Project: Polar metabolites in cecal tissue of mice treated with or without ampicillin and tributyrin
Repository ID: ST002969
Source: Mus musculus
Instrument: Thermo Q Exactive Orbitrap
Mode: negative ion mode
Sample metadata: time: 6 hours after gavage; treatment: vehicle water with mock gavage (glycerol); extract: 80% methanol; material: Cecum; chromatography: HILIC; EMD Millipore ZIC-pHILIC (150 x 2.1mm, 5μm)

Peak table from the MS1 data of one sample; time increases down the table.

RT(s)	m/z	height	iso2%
184	179.056	6.4e4	-
184	198.078	5.7e4	-
184	175.062	5.5e4	-
185	777.547	8.6e4	-
185	697.481	7.7e4	-
186	447.134	5.9e4	-
188	393.065	1.7e5	-
188	160.040	1.6e5	-
190	84.991	6.6e4	-
193	183.005	6.5e4	-
193	107.050	4.9e4	-
194	724.529	1.2e5	-
195	91.030	2.9e5	-
195	121.041	1.8e5	-
195	150.067	1.2e5	-
195	98.025	1.1e5	-
195	79.957	5.6e4	-
195	135.031	4.9e4	-
195	790.533	6.5e4	-
195	721.505	5.8e4	-
197	73.011	2.1e5	-
197	60.977	1.3e5	-
197	853.580	1.0e5	-
197	740.524	8.3e4	-
197	801.549	7.5e4	-
197	739.513	5.0e4	-
197	867.559	4.9e4	-
199	188.006	5.1e4	-
199	583.022	4.8e5	94
199	772.529	1.2e5	-
199	869.574	5.1e4	-
199	812.581	5.1e4	-
201	66.010	1.5e5	-
201	61.008	1.4e5	-
201	107.050	1.0e5	-
201	93.009	6.3e4	-
201	587.015	1.7e5	13
201	825.549	5.6e4	-
202	153.019	2.4e5	-
202	121.052	1.8e5	-
202	60.978	1.1e5	-
202	161.083	5.1e4	-
203	843.560	1.7e5	-
204	107.044	2.3e5	-
204	97.041	1.8e5	-
204	136.052	1.7e5	-
204	122.036	1.2e5	-
204	150.067	1.2e5	-
204	90.010	9.7e4	-
205	553.284	3.0e5	-
206	846.587	2.4e5	-
206	765.527	6.9e4	-
208	112.052	4.2e5	-
208	256.101	1.5e5	-
208	819.559	3.5e5	-
208	453.301	2.5e5	-
208	800.545	1.4e5	-
208	792.540	1.1e5	-
208	554.288	1.0e5	-
208	555.273	8.7e4	-
210	847.590	1.3e5	-
210	866.556	1.0e5	-
210	509.289	7.6e4	-
210	775.548	5.0e4	-
212	150.067	9.1e4	-
212	821.575	2.6e5	-
212	816.540	9.5e4	-
212	714.509	5.9e4	-
212	810.566	5.3e4	-
213	202.054	2.1e5	-
213	59.014	1.7e5	-
213	61.008	1.4e5	-
213	349.002	6.0e4	-
214	842.556	3.5e5	-
214	507.273	7.1e4	-
214	600.066	5.6e4	36
214	598.069	5.3e4	-
216	756.555	5.3e4	-
216	698.486	4.9e4	-
217	199.043	1.3e5	-
217	820.571	5.5e5	-
217	848.600	7.5e4	-
217	840.539	5.8e4	-
219	91.030	2.9e5	-
219	451.286	1.3e5	-
221	125.036	2.0e5	-
221	144.992	6.3e4	-
223	112.052	4.5e5	-
223	114.936	4.9e4	-
223	483.274	1.7e5	-
223	471.348	8.5e4	-
224	242.013	3.1e5	-
226	121.052	5.1e5	-
226	134.036	3.6e5	-
226	148.052	2.7e5	-
226	163.063	2.6e5	-
226	136.052	2.5e5	-
226	150.067	2.5e5	-
226	122.036	2.4e5	-
226	186.078	2.2e5	-
